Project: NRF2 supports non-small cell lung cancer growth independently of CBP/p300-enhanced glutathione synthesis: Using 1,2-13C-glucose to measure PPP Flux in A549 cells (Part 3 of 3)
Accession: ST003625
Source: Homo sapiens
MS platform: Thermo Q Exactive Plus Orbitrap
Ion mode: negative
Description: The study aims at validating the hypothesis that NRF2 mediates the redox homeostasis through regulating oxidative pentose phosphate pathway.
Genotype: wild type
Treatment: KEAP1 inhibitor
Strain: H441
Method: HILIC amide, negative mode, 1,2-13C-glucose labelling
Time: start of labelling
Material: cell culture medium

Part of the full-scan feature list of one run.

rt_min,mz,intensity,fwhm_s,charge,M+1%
7.07,137.026,1.0e5,15,-,-
7.08,117.927,1.6e6,4,-,-
7.08,176.935,7.2e4,15,-,-
7.08,197.154,8.6e4,22,-,-
7.09,155.007,1.3e5,7,-,-
7.09,125.899,1.9e5,5,-,-
7.09,172.965,8.8e4,3,-,-
7.10,172.949,8.4e4,4,-,-
7.11,99.924,1.5e5,16,-,-
7.11,172.883,8.5e4,13,-,-
7.11,282.545,8.0e4,4,-,-
7.13,94.979,1.4e6,4,-,-
7.13,76.969,1.4e5,4,-,-
7.14,60.031,1.5e5,3,-,-
7.14,155.064,1.1e5,4,-,-
7.14,116.968,1.0e5,3,-,-
7.15,117.927,1.5e6,2,-,-
7.15,125.899,1.9e5,5,-,-
7.15,135.944,1.5e6,11,-,-
7.15,60.019,2.1e5,3,-,-
7.15,365.556,7.7e4,13,-,-
7.16,155.007,1.3e5,8,-,-
7.16,116.886,1.1e5,2,-,-
7.16,121.029,3.7e5,1,-,-
7.16,61.019,1.2e5,4,-,-
7.16,154.938,1.2e5,12,-,-
7.17,172.964,9.1e4,5,-,-
7.18,168.980,7.6e4,2,-,-
7.18,94.979,1.4e6,10,-,-
7.18,116.933,4.1e5,11,-,-
7.18,60.019,2.1e5,1,-,-
7.18,76.969,1.4e5,6,-,-
7.18,120.021,8.5e4,2,-,-
7.18,172.949,8.5e4,1,-,-
7.19,169.876,9.0e4,5,-,-
7.20,135.944,1.4e6,2,-,-
7.21,62.003,2.4e5,6,-,-
7.21,125.899,1.9e5,4,-,-
7.21,60.031,1.5e5,6,-,-
7.21,155.063,1.2e5,6,-,-
7.21,173.031,8.2e4,6,-,-
7.21,116.968,1.2e5,6,-,-
7.22,137.026,9.8e4,7,-,-
7.22,282.545,8.1e4,2,-,-
7.22,383.317,7.4e4,14,-,-
7.22,60.019,2.2e5,2,-,-
7.23,116.933,4.0e5,2,-,-
7.24,125.899,1.6e5,3,-,-
7.26,172.965,8.9e4,5,-,-
7.26,135.944,1.5e6,6,-,-
7.26,125.899,1.9e5,2,-,-
7.26,172.964,8.7e4,3,-,-
7.26,172.884,8.5e4,13,-,-
7.26,393.905,7.6e4,2,-,-
7.27,116.933,4.3e5,3,-,-
7.27,169.876,8.7e4,2,-,-
7.28,383.067,1.1e5,3,-,-
7.29,76.969,1.5e5,2,-,-
7.29,95.980,7.7e4,17,-,-
7.30,62.003,1.8e5,3,-,-
7.30,116.968,8.6e4,5,-,-
7.30,61.019,1.6e5,2,-,-
7.30,172.964,8.2e4,4,-,-
7.31,172.949,8.8e4,3,-,-
7.32,99.924,1.4e5,13,-,-
7.32,116.924,8.6e4,3,-,-
7.32,116.933,4.2e5,2,-,-
7.33,125.899,1.7e5,5,-,-
7.33,116.886,1.2e5,9,-,-
7.34,76.969,1.3e5,2,-,-
7.34,155.005,2.2e5,2,-,-
7.35,135.944,1.4e6,5,-,-
7.36,94.979,1.4e6,4,-,-
7.37,155.007,1.2e5,6,-,-
7.37,116.969,1.0e5,4,-,-
7.37,155.064,1.1e5,3,-,-
7.37,173.031,7.8e4,3,-,-
7.38,116.886,1.2e5,1,-,-
7.38,155.007,1.2e5,3,-,-
7.38,194.901,9.6e4,2,-,-
7.38,387.025,7.4e4,10,-,-
7.38,282.545,7.1e4,3,-,-
7.38,125.899,2.0e5,7,-,-
7.38,154.939,1.2e5,5,-,-
7.38,227.092,7.3e4,30,-,-
7.39,172.949,8.5e4,2,-,-
7.40,154.995,1.0e5,6,-,-
7.41,94.979,1.5e6,2,-,-
7.41,60.019,2.3e5,3,-,-
7.41,134.046,1.5e6,27,-,-
7.41,211.170,7.7e4,4,-,-
7.42,136.990,6.1e5,18,-,-
7.42,68.013,7.2e4,4,-,-
7.43,172.949,9.1e4,4,-,-
7.44,91.029,1.7e5,7,-,-
7.44,155.063,1.2e5,10,-,-
7.44,116.968,1.1e5,10,-,-
7.45,94.979,1.3e6,1,-,-
7.45,173.081,9.0e4,7,-,-
7.45,173.030,8.0e4,10,-,-
7.46,76.969,1.4e5,7,-,-
7.46,137.026,1.1e5,11,-,-
7.46,116.923,1.0e5,3,-,-
7.47,116.933,4.3e5,2,-,-
7.47,282.545,8.5e4,3,-,-
7.47,154.994,1.4e5,2,-,-
7.48,125.899,2.1e5,6,-,-
7.49,135.944,1.4e6,2,-,-
7.49,154.993,1.4e5,6,-,-
7.49,76.969,1.4e5,3,-,-
7.50,125.899,1.8e5,2,-,-
7.50,116.923,1.0e5,5,-,-
7.50,172.949,7.9e4,4,-,-
7.51,137.026,1.1e5,3,-,-
7.51,203.103,7.8e4,7,-,-
7.52,137.939,5.7e5,11,-,-
7.53,99.924,1.8e5,9,-,-
7.53,76.969,1.3e5,2,-,-
7.53,154.995,1.2e5,2,-,-
7.53,169.876,1.0e5,15,-,-
7.53,116.923,9.1e4,2,-,-
7.53,124.039,7.5e4,13,-,-
7.54,116.886,1.2e5,5,-,-
7.55,155.009,1.1e5,2,-,-
7.55,172.884,7.9e4,8,-,-
7.55,135.944,1.4e6,4,-,-
7.55,116.933,4.1e5,1,-,-
7.55,172.964,8.8e4,3,-,-
7.56,125.899,2.2e5,3,-,-
7.56,154.938,1.3e5,5,-,-
7.58,76.969,1.5e5,4,-,-
7.58,172.964,8.5e4,4,-,-
7.59,125.899,1.8e5,3,-,-
7.59,155.064,1.1e5,4,-,-
7.59,116.969,1.1e5,4,-,-
7.59,137.026,9.5e4,4,-,-
7.60,116.923,8.9e4,3,-,-
7.60,239.201,7.0e4,26,-,-
7.60,135.944,1.4e6,2,-,-
7.60,61.971,2.5e5,2,-,-
7.60,62.002,1.4e5,2,-,-
7.60,172.949,8.7e4,2,-,-
7.61,116.933,4.6e5,3,-,-
7.61,154.939,1.2e5,3,-,-
7.61,116.887,1.2e5,3,-,-
7.61,422.149,7.3e4,4,-,-
7.62,135.944,1.4e6,4,-,-
7.62,169.876,9.9e4,3,-,-
7.63,132.953,7.0e4,6,-,-
7.63,125.899,2.2e5,3,-,-
7.63,173.031,7.9e4,8,-,-
7.63,187.097,7.0e4,8,-,-
7.64,76.969,1.2e5,2,-,-
7.64,172.964,8.9e4,5,-,-
7.64,60.031,1.4e5,5,-,-
7.64,172.949,7.6e4,3,-,-
7.65,125.899,2.3e5,2,-,-
7.65,76.968,1.4e5,1,-,-
7.65,155.063,1.2e5,5,-,-
7.65,184.009,7.0e4,14,-,-
7.65,60.019,2.1e5,5,-,-
7.66,136.990,5.7e5,12,-,-
7.66,155.007,1.4e5,16,-,-
7.66,137.026,8.8e4,2,-,-
7.67,76.969,1.5e5,3,-,-
7.68,118.926,4.5e5,58,-,-
7.68,125.899,1.6e5,3,-,-
7.68,116.933,4.7e5,3,-,-
7.69,172.964,8.8e4,5,-,-
7.69,116.886,1.1e5,5,-,-
7.70,135.944,1.5e6,15,-,-
7.70,116.923,9.7e4,2,-,-
7.70,155.005,2.7e5,2,-,-
7.70,168.066,7.1e4,4,-,-
7.72,116.933,4.1e5,1,-,-
7.72,137.026,9.7e4,9,-,-
7.73,116.968,1.1e5,3,-,-
7.73,155.064,1.1e5,4,-,-
7.73,94.979,1.4e6,2,-,-
7.73,116.933,4.7e5,2,-,-
7.74,125.899,2.1e5,3,-,-
7.74,99.924,1.7e5,8,-,-
7.74,169.876,9.6e4,8,-,-
7.74,172.949,7.5e4,6,-,-
7.75,154.938,1.2e5,8,-,-
7.75,116.887,1.1e5,3,-,-
7.75,172.964,9.3e4,3,-,-
7.75,266.078,7.5e4,17,-,-
7.76,125.899,2.4e5,6,-,-
7.78,116.933,4.2e5,2,-,-
7.78,155.009,9.5e4,2,-,-
7.79,91.029,1.8e5,23,-,-
7.79,173.031,7.8e4,11,-,-
7.80,116.933,5.0e5,3,-,-
7.80,116.923,1.1e5,3,-,-
7.80,169.876,8.6e4,2,-,-
7.80,383.066,7.1e4,2,-,-
7.80,99.924,1.4e5,1,-,-
7.80,155.063,1.2e5,7,-,-
7.81,76.969,1.3e5,3,-,-
